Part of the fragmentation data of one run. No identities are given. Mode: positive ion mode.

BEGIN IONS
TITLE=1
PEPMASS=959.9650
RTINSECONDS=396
959.955 100
957.943 8
957.652 26
895.045 15
868.641 13
858.373 7
838.741 18
827.010 16
660.812 14
489.264 23
END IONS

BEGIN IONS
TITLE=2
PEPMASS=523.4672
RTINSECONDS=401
523.462 100
521.349 20
498.515 28
423.794 21
400.828 17
386.981 16
339.926 25
223.010 26
171.064 20
127.110 26
END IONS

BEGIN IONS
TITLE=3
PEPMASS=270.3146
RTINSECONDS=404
270.312 100
270.137 8
269.127 9
END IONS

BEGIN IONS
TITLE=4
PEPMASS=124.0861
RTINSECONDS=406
124.087 100
115.963 11
END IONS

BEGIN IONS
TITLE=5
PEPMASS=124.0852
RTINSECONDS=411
124.083 100
115.958 11
99.947 12
END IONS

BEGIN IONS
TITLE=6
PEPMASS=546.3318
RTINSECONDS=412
509.301 12
488.301 26
487.298 100
431.233 41
393.165 10
376.170 15
375.172 84
320.112 12
319.113 20
263.039 18
END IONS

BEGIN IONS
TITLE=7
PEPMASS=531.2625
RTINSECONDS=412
531.261 100
518.228 5
516.225 5
489.291 5
488.954 6
487.278 8
472.761 6
466.094 5
431.232 8
263.053 5
END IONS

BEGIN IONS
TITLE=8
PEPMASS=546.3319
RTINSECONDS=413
488.290 40
487.289 100
431.235 33
377.177 20
376.175 39
375.168 69
338.120 13
320.115 13
319.106 38
263.048 27
END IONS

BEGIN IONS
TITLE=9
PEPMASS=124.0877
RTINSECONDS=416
124.150 4
124.089 100
123.079 12
END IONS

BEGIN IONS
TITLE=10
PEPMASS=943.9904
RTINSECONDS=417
943.982 100
921.314 14
893.575 9
875.031 16
739.450 17
733.215 14
551.498 15
497.204 16
347.185 13
337.216 17
END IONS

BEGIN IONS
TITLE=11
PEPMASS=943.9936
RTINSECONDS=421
944.005 100
885.715 10
768.302 13
555.257 8
546.990 7
490.158 15
290.941 13
232.898 9
198.969 22
END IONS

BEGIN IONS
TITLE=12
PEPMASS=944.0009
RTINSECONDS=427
943.991 100
923.766 7
739.439 10
712.994 9
574.400 6
542.087 6
470.739 7
384.987 9
261.080 7
211.008 13
END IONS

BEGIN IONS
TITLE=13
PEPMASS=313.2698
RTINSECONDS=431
313.274 100
254.796 9
230.143 14
202.181 3
165.165 12
131.100 9
113.136 9
END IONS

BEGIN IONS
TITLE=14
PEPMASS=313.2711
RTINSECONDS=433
313.275 100
311.118 11
257.243 11
239.228 7
230.132 11
215.002 8
127.147 8
END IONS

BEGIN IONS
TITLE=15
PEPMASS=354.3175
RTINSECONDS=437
354.322 62
337.303 32
332.307 39
331.300 100
326.164 19
210.103 19
191.132 36
163.114 16
119.088 22
95.015 28
END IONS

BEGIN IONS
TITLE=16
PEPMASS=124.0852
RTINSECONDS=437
124.086 100
124.038 23
123.086 4
END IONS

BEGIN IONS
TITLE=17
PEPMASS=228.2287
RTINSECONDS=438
228.227 100
209.109 7
END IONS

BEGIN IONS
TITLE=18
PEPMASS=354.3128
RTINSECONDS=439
350.303 45
349.313 29
332.282 51
331.303 100
308.272 25
296.202 17
288.983 28
239.087 23
216.899 43
129.075 37
END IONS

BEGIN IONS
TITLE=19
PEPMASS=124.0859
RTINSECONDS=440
124.084 100
115.969 13
END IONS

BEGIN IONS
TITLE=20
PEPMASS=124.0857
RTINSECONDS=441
124.087 100
116.974 8
END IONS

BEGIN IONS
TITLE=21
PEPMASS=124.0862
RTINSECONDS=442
124.088 100
107.059 11
END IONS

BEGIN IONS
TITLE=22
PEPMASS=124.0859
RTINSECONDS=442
124.254 3
124.175 7
124.086 100
END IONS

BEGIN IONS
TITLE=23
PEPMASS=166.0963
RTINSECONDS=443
166.096 100
124.085 33
97.078 20
96.042 4
END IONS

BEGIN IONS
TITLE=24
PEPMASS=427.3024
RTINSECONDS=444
427.300 85
425.287 100
425.246 11
425.205 10
425.020 6
411.363 11
END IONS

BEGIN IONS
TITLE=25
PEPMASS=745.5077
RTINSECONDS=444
745.503 41
739.403 4
701.488 5
628.939 6
553.501 4
552.496 4
475.245 7
351.861 4
195.178 7
195.000 100
END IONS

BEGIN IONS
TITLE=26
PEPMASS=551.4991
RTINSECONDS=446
551.502 100
522.569 8
508.892 10
467.090 12
348.006 9
328.963 8
317.100 7
268.292 9
212.905 7
137.126 9
END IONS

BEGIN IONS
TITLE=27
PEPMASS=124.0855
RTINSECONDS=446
124.086 100
115.962 6
END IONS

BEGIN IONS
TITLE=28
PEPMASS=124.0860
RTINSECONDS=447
124.085 100
115.970 6
END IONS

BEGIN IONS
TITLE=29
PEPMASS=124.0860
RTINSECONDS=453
124.087 100
124.039 17
123.068 5
END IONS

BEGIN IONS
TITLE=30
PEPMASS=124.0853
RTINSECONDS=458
124.086 100
124.056 2
123.073 5
END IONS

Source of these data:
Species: Staphylococcus aureus
Instrument: maXis
Material: bacterial isolate extract
Clinical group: atopic dermatitis
Extract: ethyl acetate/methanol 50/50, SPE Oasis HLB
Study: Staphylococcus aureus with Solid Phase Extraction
